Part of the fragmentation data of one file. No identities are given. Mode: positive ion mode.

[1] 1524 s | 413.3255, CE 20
413.3245;100
382.8662;1
372.1664;1
367.9138;1
362.8100;1
361.8130;1
344.8004;3
343.8010;2
242.8755;1
239.8619;1
213.9171;1
209.1199;1
168.1391;1
133.9639;1
125.8772;1

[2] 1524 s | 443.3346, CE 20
443.3359;100
430.1169;1
425.4571;2
398.3883;1
389.4359;1
383.0449;1
354.9189;1
347.7840;2
306.8956;2
264.2324;1
260.8899;2
238.9083;2
231.1037;1
226.9517;3
210.0707;1
184.8891;2
178.2247;3
158.9644;4
117.0853;2
90.9769;6
85.1114;1
80.9479;3

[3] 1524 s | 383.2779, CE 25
383.2772;100
379.7855;1
352.7261;1
350.2493;1
346.9739;1
336.8955;6
327.0778;2
322.7200;1
319.8535;2
314.8465;5
302.9885;1
246.8600;2
232.9290;1
229.0524;1
200.9635;1
198.8622;1
194.9174;2
184.8891;3
178.2142;2
159.0205;5
109.0635;1
107.9666;1
97.1343;1
90.9766;3
80.9479;2
73.9056;1
70.0245;1
68.9805;1

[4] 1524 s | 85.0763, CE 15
85.0762;100
56.0497;1

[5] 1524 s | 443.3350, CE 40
443.3353;100
393.0344;4
389.0288;4
379.3575;4
364.4252;4
332.7496;4
326.8675;4
252.8189;4
242.2905;4
238.9660;4
224.2225;4
97.1221;2
90.9767;11
80.9479;9

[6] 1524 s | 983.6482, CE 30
983.6473;100
727.4063;1
701.4695;1
383.2162;1
320.9615;3
313.2965;2
312.2932;5
311.2903;4
302.9503;1
291.2274;1
286.9855;2
285.2649;2
284.2621;6
283.2586;6
247.2005;2
226.9465;1
218.9738;2
216.9769;4
147.0750;1
133.0804;3
95.0798;1
91.0501;1
89.0542;6
87.0386;8
85.0956;2
71.0800;3
57.0641;2

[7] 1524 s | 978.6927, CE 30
286.9857;2
284.2622;4
283.2587;100
177.1071;1
133.0806;10
89.0542;22
87.0386;5
73.0592;1

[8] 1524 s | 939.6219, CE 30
939.6211;100
286.9860;1
284.2621;1
283.2588;1
283.0144;1
216.9770;1
133.0805;1
89.0545;1
87.0388;2
71.0799;1

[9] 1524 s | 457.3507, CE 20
457.3504;100
90.9767;1

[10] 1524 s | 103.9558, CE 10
103.9558;23
87.0553;1
86.0601;2
80.9398;2
75.1000;3
74.0965;1
62.9292;100
58.0653;4

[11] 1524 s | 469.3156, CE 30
469.3143;100
452.1627;4
427.4418;3
408.1588;4
391.1689;4
361.9321;4
334.8182;4
281.0937;4
200.1323;4
184.8894;4
173.1701;4
167.1354;3
136.0484;6
90.9768;4
80.9479;7

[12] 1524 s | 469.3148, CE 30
469.3143;100
440.8451;4
426.0977;2
280.8613;4
229.0586;3
203.9212;3
184.8891;10
90.9768;4
89.0600;3
80.9479;9

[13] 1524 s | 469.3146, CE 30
469.3143;100
440.6521;2
388.9466;2
340.2113;2
318.3010;3
302.7379;3
287.1750;4
213.8783;2
194.9361;2
184.8888;4
180.8911;3
115.0971;2
91.0348;1
90.9767;5
81.0876;2
80.9479;4

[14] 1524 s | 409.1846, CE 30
409.1837;100
394.7926;4
387.9001;4
367.2324;4
344.7990;4
334.8119;5
262.1600;4
235.9213;4
222.9933;4
211.2265;4
184.8885;5
166.8044;2
138.9174;4
122.0614;4
115.9110;4
107.9670;6
98.0387;2
90.9767;16
80.9479;10
64.9775;4

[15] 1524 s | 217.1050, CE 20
217.1048;100

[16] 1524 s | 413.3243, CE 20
413.3241;100
372.1666;1

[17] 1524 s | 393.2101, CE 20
393.2101;100

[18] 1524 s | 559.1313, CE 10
559.4306;2
559.3849;1
559.1311;100
558.4435;1

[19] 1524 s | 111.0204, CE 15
111.0205;16
101.0123;1
100.0112;13
98.9617;2
97.0098;16
95.0123;4
91.0060;4
88.0045;100
78.9992;9
69.9939;1

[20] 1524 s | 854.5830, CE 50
375.1956;8
287.1430;10
247.2018;11
199.0900;11
163.1074;7
155.0635;8
149.0918;12
147.0761;18
135.0761;21
133.0816;8
121.0603;47
119.0811;19
119.0447;9
118.0732;9
117.0654;8
111.0372;12
107.0810;11
107.0446;14
105.0653;16
103.0496;7
95.0446;12
93.0653;17
91.0496;46
89.0551;100
87.0395;34
85.0966;25
71.0809;56
57.0651;37

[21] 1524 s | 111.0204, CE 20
111.0203;100
109.0195;3
108.0389;1
106.0150;11
104.0176;4
100.0112;11
98.9615;1
97.0097;79
95.0123;1
91.0061;1
88.0044;11
83.0605;1
78.9991;2
69.9939;1
57.9349;1

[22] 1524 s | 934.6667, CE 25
327.2873;1
287.9913;2
286.9878;8
284.2640;6
283.2606;100
283.0164;5
177.1093;3
133.0830;14
131.0672;1
117.0879;1
89.0566;20
87.0410;4

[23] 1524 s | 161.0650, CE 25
161.0652;100
155.8934;2
148.0573;3
145.0176;7
139.0519;68
137.9679;13
137.0122;4
133.1017;2
133.0652;1
132.9701;2
126.0442;42
119.9575;71
119.0020;12
117.9598;1
117.0388;13
116.9733;2
114.9565;10
113.0361;10
105.0701;2
104.0309;13
100.9912;7
96.9415;24
91.0231;7
84.9599;2
78.9309;27
73.9300;2
57.9350;5
56.9650;15

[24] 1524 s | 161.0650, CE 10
161.0650;100
139.0519;6
137.9681;4
132.9698;1
119.9574;28
116.9750;1
116.0532;1
115.1531;1
114.9565;5

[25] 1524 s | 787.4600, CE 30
787.4587;100
312.2963;2
311.2930;9
283.2611;1
264.2676;1
184.0715;17
133.0838;3
109.0990;1
95.0832;1
89.0576;6
87.0415;1
85.0987;1
81.0677;1
71.0832;1
57.0674;1

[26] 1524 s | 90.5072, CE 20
88.0045;100
84.9457;3
78.9992;6
74.9378;2
73.0649;2
73.0480;7
72.0808;4
72.0444;4
65.0387;2
57.9350;9
56.9648;1
55.0542;1
55.0416;2

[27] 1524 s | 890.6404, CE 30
317.2061;1
284.2641;7
283.2607;100
177.1092;1
133.0829;9
89.0566;18
87.0410;3

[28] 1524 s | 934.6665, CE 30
333.2015;2
288.9924;2
287.9912;3
286.9878;14
284.2640;6
283.2607;100
283.0165;6
177.1093;1
133.0830;9
95.0824;1
89.0566;20
87.0409;4
81.0667;1

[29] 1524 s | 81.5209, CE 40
79.0544;1
79.0182;17
74.9756;2
70.0129;8
56.9650;100
54.0341;5

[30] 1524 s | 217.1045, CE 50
217.1043;2
176.9525;12
172.9666;1
172.9551;5
153.9364;17
142.0770;2
141.9831;9
139.9873;11
135.9260;13
118.9667;18
116.9713;18
112.9095;2
106.0643;5
105.0691;2
98.9605;4
94.8981;29
93.9006;6
93.0565;10
92.9028;11
91.0533;4
90.9758;1
84.0799;3
80.9471;100
74.9300;12
62.9281;6
57.9338;5
56.9638;8
55.9334;8

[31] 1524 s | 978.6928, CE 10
978.6901;100
961.6656;6
459.3643;1
441.2658;1
415.3377;3
397.2384;1
353.2127;1
309.1865;2
284.2626;1
283.2588;28
265.1602;1
221.1334;2
177.1071;4
175.0911;1
133.0808;5
114.0608;2
89.0542;2

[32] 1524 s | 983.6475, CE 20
983.6467;100
356.9381;1
355.0655;1
313.2966;1
312.2935;4
311.2901;4
299.0571;1
291.2273;3
285.2649;2
284.2619;5
283.2587;6
247.2009;1
226.9463;1
219.1177;1
218.9737;2
217.9798;1
216.9769;3
177.1068;2
175.0910;1
134.0839;1
133.0808;5
131.0649;2
89.0544;5
87.0387;8
85.0955;2
71.0798;2

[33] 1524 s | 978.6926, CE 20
415.3380;2
371.3117;1
327.2854;4
284.2623;4
283.2589;100
221.1338;2
177.1073;10
175.0917;2
133.0808;22
131.0652;2
117.0859;2
89.0544;20
87.0388;4

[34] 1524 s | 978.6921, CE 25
327.2855;1
286.9859;1
284.2623;4
283.2588;100
177.1072;4
133.0807;17
131.0651;1
117.0858;1
89.0543;22
87.0387;6
73.0593;1

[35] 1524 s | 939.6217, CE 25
939.6209;100
286.9859;1
285.2654;1
284.2627;1
283.2591;1
283.0145;1
216.9771;1
133.0809;1
89.0545;2
87.0389;2
71.0801;1

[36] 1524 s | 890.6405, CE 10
890.6392;100
874.6181;1
873.6134;8
415.3387;1
353.2136;1
309.1867;1
283.2594;14
265.1603;1
221.1342;1
177.1078;2
133.0813;2
89.0549;1

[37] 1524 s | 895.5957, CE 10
895.5953;100

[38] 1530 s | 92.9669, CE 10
92.9667;4
91.0544;2
91.0009;10
90.0011;100
89.0020;1
80.9958;5
79.0094;1
70.0040;2
65.0388;3
51.9402;7

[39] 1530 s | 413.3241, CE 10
413.3239;100

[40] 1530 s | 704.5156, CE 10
704.5177;21
592.5334;3
563.4989;100

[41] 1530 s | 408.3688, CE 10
408.3680;8
391.3416;40
304.8954;4
272.9230;4
268.0013;5
257.2869;4
243.2450;3
240.9034;4
228.9982;7
195.1229;100
173.0782;17
136.1492;4
98.9164;3
96.0047;2
91.0224;4
74.0089;3
69.9157;3
61.9207;5
54.0430;2

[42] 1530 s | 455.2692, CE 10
455.2690;100
435.1906;5
414.7628;5
404.8156;4
390.8012;6
344.9348;4
318.9434;4
306.8952;10
300.3626;4
300.1554;4
276.7678;4
267.2833;4
260.1635;4
211.2481;4
94.1002;3
55.9699;4
51.0321;4

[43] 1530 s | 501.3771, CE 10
501.3763;100
440.5379;3
406.7447;2
400.4594;2
383.7033;1
372.0241;3
364.9728;5
330.6803;2
295.3208;3
271.9406;2
228.9978;6
187.1320;2
173.0779;3
94.8664;2
53.9914;3
51.0425;2

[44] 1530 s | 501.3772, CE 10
501.3766;100
489.3947;1
432.8412;2
397.7819;1
395.2255;1
364.9727;2
361.9423;1
311.7284;1
307.2636;4
248.2040;1
228.9980;4
192.1639;1
177.8408;1
173.0783;3
151.9708;1
102.0013;1
70.0819;1
63.0947;1
58.9308;1

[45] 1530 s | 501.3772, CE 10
501.3763;100
473.4181;2
407.1231;3
375.0316;2
364.9740;3
296.8665;2
228.9983;4
178.2102;2
174.0362;2
173.0786;3
125.9556;1
74.0965;2

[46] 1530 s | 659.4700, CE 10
659.4673;100
564.0580;4
460.2808;5
459.2797;5
442.9474;3
403.6886;2
382.2745;3
282.9733;3
249.1416;3
173.0779;5
150.9059;4
60.9958;3
53.9858;2

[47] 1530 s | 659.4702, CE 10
659.4665;100
617.0242;6
609.1965;6
564.7988;5
536.0524;5
495.8029;4
460.2856;9
327.7488;5
325.7094;5
319.8991;5
312.7445;5
220.8860;5
204.9548;5
185.2391;5
173.0785;9
142.1379;5
117.0744;5
87.0714;5

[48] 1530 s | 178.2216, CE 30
161.9590;68
160.0764;65
155.9742;88
150.0913;85
141.9010;70
137.9227;87
136.0757;76
132.1022;39
127.9799;75
118.8445;72
89.0243;40
88.0214;100
73.0284;75
51.0682;40

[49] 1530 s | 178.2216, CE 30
155.9336;100
137.9232;48
136.0867;76
129.9749;56
127.9799;56
118.9678;54
114.0921;50
88.0216;59
73.0286;54
54.0472;29

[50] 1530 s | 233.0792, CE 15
233.0793;100
230.0707;9
228.8797;2
228.0556;2
212.9225;4
209.9790;3
207.0544;22
204.0547;4
194.9114;2
187.0276;2
181.0387;5
178.2257;5
163.0281;6
136.0855;2
97.9657;1
96.9218;2
84.9597;3

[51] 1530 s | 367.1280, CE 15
367.1318;5
343.8015;2
326.8020;2
321.1227;100
282.9051;2
268.1752;2
239.9504;2
236.9294;2
232.9276;4
220.9347;3
199.0266;2
176.9680;2
134.8232;2
107.9669;3
68.9054;2

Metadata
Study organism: Homo sapiens
Data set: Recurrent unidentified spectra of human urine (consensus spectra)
